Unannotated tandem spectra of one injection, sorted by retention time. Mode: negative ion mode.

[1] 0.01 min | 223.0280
223.028;100.00
74.989;3.65
149.008;3.37
93.000;2.97
206.997;0.95
154.998;0.70
59.012;0.68
93.130;0.64
66.992;0.60
60.930;0.56

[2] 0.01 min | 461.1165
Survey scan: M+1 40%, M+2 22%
371.066;100.00
89.041;81.40
281.016;26.46
445.084;10.93
339.003;8.55
355.035;7.93
371.110;7.23
282.995;5.79
411.880;4.70
446.353;4.45
88.999;4.16
304.140;4.09
55.996;4.03

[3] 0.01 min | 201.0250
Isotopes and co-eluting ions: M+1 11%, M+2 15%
59.012;100.00
201.025;13.88
159.014;6.12
157.035;4.95

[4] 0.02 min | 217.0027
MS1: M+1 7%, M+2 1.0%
59.012;100.00
174.991;38.84
217.003;11.78

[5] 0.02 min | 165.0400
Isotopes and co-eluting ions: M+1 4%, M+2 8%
149.008;100.00
165.040;14.03
93.000;6.49
74.989;5.31

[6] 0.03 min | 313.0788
91.021;100.00
93.000;14.40
74.989;7.51
223.027;5.75
299.187;5.11
113.932;4.37

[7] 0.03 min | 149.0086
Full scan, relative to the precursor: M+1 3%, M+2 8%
149.009;100.00
65.013;22.85
65.997;21.19
131.060;14.78
93.000;13.05
91.029;12.28
134.047;9.74
81.950;7.73

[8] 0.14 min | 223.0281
223.028;100.00
93.000;4.10
149.008;3.71
206.997;2.69
74.989;2.68
86.959;0.72
75.956;0.65

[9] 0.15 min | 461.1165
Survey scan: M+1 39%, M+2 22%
371.066;100.00
89.041;72.75
281.015;27.27
445.085;15.91
339.004;13.56
355.035;8.96
282.995;7.18
375.028;4.37
345.324;4.24
223.032;4.14

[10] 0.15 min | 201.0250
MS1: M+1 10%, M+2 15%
59.012;100.00
201.025;12.72
159.014;6.24
157.035;5.85

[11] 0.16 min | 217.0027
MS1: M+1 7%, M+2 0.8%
59.012;100.00
174.992;35.33
184.858;33.96
217.002;15.66

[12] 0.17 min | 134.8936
134.893;100.00
75.007;5.90
99.924;4.29
72.992;0.60
59.012;0.53

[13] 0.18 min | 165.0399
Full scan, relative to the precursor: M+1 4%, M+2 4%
149.008;100.00
75.007;92.38
165.040;60.50
129.018;8.80
59.012;8.03
147.029;7.07
93.000;5.98
99.007;4.71
72.991;4.61
87.007;4.47

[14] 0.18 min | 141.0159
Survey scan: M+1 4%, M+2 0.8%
59.012;100.00

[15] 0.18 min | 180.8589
180.858;100.00
123.055;1.84
59.012;1.74
101.023;1.15
71.013;1.11
89.023;1.09
141.040;0.68
66.951;0.61

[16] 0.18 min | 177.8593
177.859;100.00
120.055;8.29
106.040;1.83
145.889;1.33
84.942;1.20

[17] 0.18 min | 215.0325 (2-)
96.921;100.00
94.924;98.63
182.859;90.82
215.032;14.77
59.013;10.89
109.478;10.13
71.794;10.03
100.404;9.91
108.511;9.88
110.106;9.86
66.800;9.55
96.517;9.30
89.941;8.88
51.961;8.82
77.945;8.58
51.027;7.79

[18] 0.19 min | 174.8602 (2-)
115.002;100.00
174.860;75.15
92.927;72.46
87.007;56.64
71.012;29.74
59.012;24.23

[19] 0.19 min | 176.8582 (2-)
176.858;100.00
94.924;78.56

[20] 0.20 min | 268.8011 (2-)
92.927;100.00
94.924;65.62
152.883;10.78
150.886;6.74

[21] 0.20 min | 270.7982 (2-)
94.924;100.00
92.927;49.66
96.921;18.77
152.883;9.38
154.880;5.15

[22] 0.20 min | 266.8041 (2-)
92.927;100.00
150.886;11.12

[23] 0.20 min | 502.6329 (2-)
92.927;100.00
94.924;53.91
268.801;26.12
152.883;25.76
150.886;19.92
210.842;16.28
270.798;15.34
116.971;12.59
266.804;10.47
208.844;8.87
212.839;4.83

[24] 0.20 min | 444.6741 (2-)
92.927;100.00
94.924;80.52
116.971;77.83
152.883;28.69
268.801;23.27
150.885;19.19
210.842;18.48
270.798;14.20
208.845;8.59
141.016;8.45
212.839;8.26
96.921;6.90
154.880;5.41
59.012;4.53

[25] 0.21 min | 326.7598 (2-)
92.927;100.00
94.924;53.86
152.883;14.86
150.885;12.25
210.842;6.51
208.845;4.12

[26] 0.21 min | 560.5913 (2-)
92.927;100.00
268.801;38.62
94.924;36.77
210.842;25.51
150.886;17.90
270.798;15.16
152.882;14.98
266.803;14.26
208.845;9.68
232.889;7.04
326.759;6.49
212.839;5.23
116.971;5.00

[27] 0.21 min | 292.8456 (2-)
94.924;100.00
92.927;96.68
152.883;10.67

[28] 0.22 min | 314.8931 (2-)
92.927;100.00
116.971;4.14

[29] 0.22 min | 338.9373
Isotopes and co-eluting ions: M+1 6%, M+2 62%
92.927;100.00
116.971;28.74

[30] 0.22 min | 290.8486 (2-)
92.927;100.00
150.885;6.18

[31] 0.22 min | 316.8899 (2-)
94.924;100.00
92.927;56.15
152.883;7.05
116.971;4.68

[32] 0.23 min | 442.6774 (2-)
92.927;100.00
94.924;35.35
150.886;18.24
268.802;17.27
210.842;12.46
266.804;12.13
208.845;11.57
152.882;8.91
116.971;6.38
314.903;5.47
312.508;4.78
380.974;4.54
292.496;4.45
205.018;4.29
243.025;4.12
70.684;4.07

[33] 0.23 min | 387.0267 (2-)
141.016;100.00
59.012;56.20
94.924;9.18
92.927;6.65
222.936;5.76
116.971;5.60

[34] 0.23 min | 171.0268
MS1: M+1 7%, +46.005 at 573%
89.023;100.00

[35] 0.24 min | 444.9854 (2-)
116.971;100.00
92.927;28.93
94.924;21.23
141.016;13.83
59.012;6.88
198.892;4.89
210.842;4.82
150.886;4.27
152.883;4.12

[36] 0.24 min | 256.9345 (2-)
92.927;100.00
116.971;10.33

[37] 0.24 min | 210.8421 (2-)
94.924;100.00
92.927;96.88

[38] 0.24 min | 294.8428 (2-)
94.924;100.00
96.921;23.40
92.927;23.36
87.007;5.76
152.883;4.45

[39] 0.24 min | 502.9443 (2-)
92.927;100.00
116.971;30.27
94.924;28.15
268.800;13.95
152.883;10.78
150.886;10.18
210.842;8.08
270.799;6.77
198.892;4.61
208.844;4.24

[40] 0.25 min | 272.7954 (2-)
94.924;100.00
92.927;67.63
96.921;44.19
154.880;11.74
152.883;5.20

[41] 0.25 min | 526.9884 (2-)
116.971;100.00
92.927;33.01
94.924;23.56
141.016;16.72
268.802;10.69
198.892;8.50
280.895;7.85
152.883;7.64
59.012;5.15
212.839;4.79
357.991;4.49
150.887;4.31
465.095;4.26
213.716;4.17

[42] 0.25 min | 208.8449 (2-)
92.927;100.00

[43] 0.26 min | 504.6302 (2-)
94.924;100.00
92.927;51.22
152.883;19.26
268.801;15.31
150.886;15.19
270.797;14.49
118.968;12.24
210.842;11.99
116.971;11.91
154.880;8.96
212.838;8.72
96.921;8.54
200.889;4.75

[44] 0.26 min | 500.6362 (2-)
92.927;100.00
94.924;36.23
150.885;30.69
268.801;27.66
152.882;17.72
208.845;17.08
210.842;17.02
266.803;15.38

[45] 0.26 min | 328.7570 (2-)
94.924;100.00
92.927;76.95
152.883;22.11
96.921;9.92
154.880;6.88
210.842;6.71
150.886;5.58
212.839;5.22

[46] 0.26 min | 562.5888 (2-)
94.924;100.00
92.927;90.23
268.801;38.50
270.798;27.15
152.883;25.98
210.842;23.58
150.886;10.89
116.971;10.63
234.886;10.25
212.839;10.06
208.845;7.95
96.921;7.17
258.848;6.40
154.880;6.14
328.754;5.94
198.892;4.89
316.806;4.74
256.851;4.69

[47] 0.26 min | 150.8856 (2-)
92.927;100.00

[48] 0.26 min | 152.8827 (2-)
94.924;100.00
92.927;51.86

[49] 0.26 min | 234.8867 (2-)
94.924;100.00
92.927;54.10

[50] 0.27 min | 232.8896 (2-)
92.927;100.00

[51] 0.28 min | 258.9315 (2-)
94.924;100.00
116.971;7.52
118.968;6.30

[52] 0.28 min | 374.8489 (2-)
92.927;100.00
94.924;92.63
210.842;27.03
152.883;15.94
150.885;4.47

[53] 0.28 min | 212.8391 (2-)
94.924;100.00
92.927;24.57
96.921;24.45
87.007;6.73

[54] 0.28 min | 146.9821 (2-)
89.023;100.00

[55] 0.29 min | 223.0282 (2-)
59.012;100.00
141.016;30.00
223.028;18.05

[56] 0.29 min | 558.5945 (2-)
92.927;100.00
94.923;22.62
266.805;22.05
268.800;20.32
150.885;19.59
210.843;11.47
248.139;10.73
116.971;10.60
416.210;10.25
229.995;9.83
100.164;9.78
92.097;9.40
268.624;9.39
217.021;9.35
121.826;9.27
96.482;9.23
121.201;9.17
90.652;8.24

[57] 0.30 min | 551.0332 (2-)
141.016;100.00
59.012;28.98
222.936;21.69
92.927;13.72
94.924;11.12
304.940;9.86
223.020;7.56
116.971;7.36
258.849;4.26

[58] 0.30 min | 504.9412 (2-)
94.924;100.00
92.927;27.78
116.971;26.64
118.968;22.01
258.848;11.34
200.889;7.52
152.883;5.33
270.798;4.62

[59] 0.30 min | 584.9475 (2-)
92.927;100.00
116.971;41.70
198.892;13.71
256.852;11.35
94.924;8.43
280.895;7.37
256.934;6.27
338.853;4.64
268.802;4.61
174.930;4.22

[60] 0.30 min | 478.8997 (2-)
92.927;100.00
116.971;13.17
232.889;9.06
198.892;6.83
150.885;6.21
256.852;6.11
94.924;4.55

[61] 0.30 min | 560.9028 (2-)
92.927;100.00
256.850;13.77
232.890;12.21
116.971;11.93
94.924;10.93
150.886;9.00
198.892;8.29
268.800;6.65
174.930;6.29

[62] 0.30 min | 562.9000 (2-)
94.924;100.00
92.927;80.32
258.847;20.81
116.971;16.99
152.883;15.17
234.887;11.35
200.889;10.58
118.968;9.05
198.892;8.81
256.851;7.45
316.805;7.34
268.800;6.54
124.052;4.54
210.842;4.18
115.630;4.10
258.931;4.09

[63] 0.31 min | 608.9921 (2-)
116.971;100.00
280.895;20.09
198.891;19.65
141.016;17.65
92.927;15.11
222.937;11.49
94.924;10.13
198.975;7.60
280.980;5.89
362.898;4.58

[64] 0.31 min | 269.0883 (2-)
92.927;100.00
94.924;69.97
89.023;31.88
152.883;10.25
150.886;5.17

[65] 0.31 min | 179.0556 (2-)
59.012;100.00
71.012;61.82
179.056;39.21
89.023;26.88
96.921;22.05
87.007;14.82
85.028;12.27
101.023;8.98
113.023;8.59
164.034;7.53
161.045;6.95
95.013;4.87

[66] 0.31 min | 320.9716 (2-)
116.971;100.00
59.012;12.41
141.016;10.11
96.921;6.48
92.926;5.93

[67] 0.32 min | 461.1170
92.927;100.00
371.066;85.84
116.971;60.11
89.041;55.37
281.017;24.50
339.006;9.17
371.109;7.54
141.017;6.65
280.895;6.27
174.931;6.24
66.955;5.77
335.396;5.53
74.033;4.47

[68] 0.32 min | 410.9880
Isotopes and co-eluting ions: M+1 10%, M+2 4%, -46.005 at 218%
246.981;100.00
141.016;77.93
59.012;39.97
92.927;6.33

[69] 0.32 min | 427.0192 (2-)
141.016;100.00
59.012;41.58
180.925;5.53
94.924;5.42

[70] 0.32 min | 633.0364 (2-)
141.016;100.00
222.937;29.93
59.012;22.55
304.940;22.47
223.020;12.78
116.971;10.58
246.981;6.45
92.927;6.08
94.924;5.50

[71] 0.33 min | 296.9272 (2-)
92.927;100.00
116.971;19.19
96.921;9.48
94.924;6.95

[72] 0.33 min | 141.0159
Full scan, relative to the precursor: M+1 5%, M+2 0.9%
59.012;100.00

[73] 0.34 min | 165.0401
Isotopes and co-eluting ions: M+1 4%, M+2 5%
149.008;100.00
165.040;17.55
93.000;6.47
74.989;4.62
91.021;4.50

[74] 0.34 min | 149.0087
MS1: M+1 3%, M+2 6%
149.008;100.00
89.023;26.95
74.989;7.40
93.000;5.56
59.012;3.41
91.029;2.98
65.013;2.37
65.997;1.87
71.013;1.68
109.971;1.48

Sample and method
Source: Homo sapiens
MS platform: Thermo Scientific Q Exactive Orbitrap
Sample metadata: material: cerebrospinal fluid; time: 1 month after transplantation; clinical group: secondary progressive multiple sclerosis; method: lipidomics negative mode; treatment: intracerebroventricular transplantation of allogeneic neural stem cells; time group: FU1
Dataset: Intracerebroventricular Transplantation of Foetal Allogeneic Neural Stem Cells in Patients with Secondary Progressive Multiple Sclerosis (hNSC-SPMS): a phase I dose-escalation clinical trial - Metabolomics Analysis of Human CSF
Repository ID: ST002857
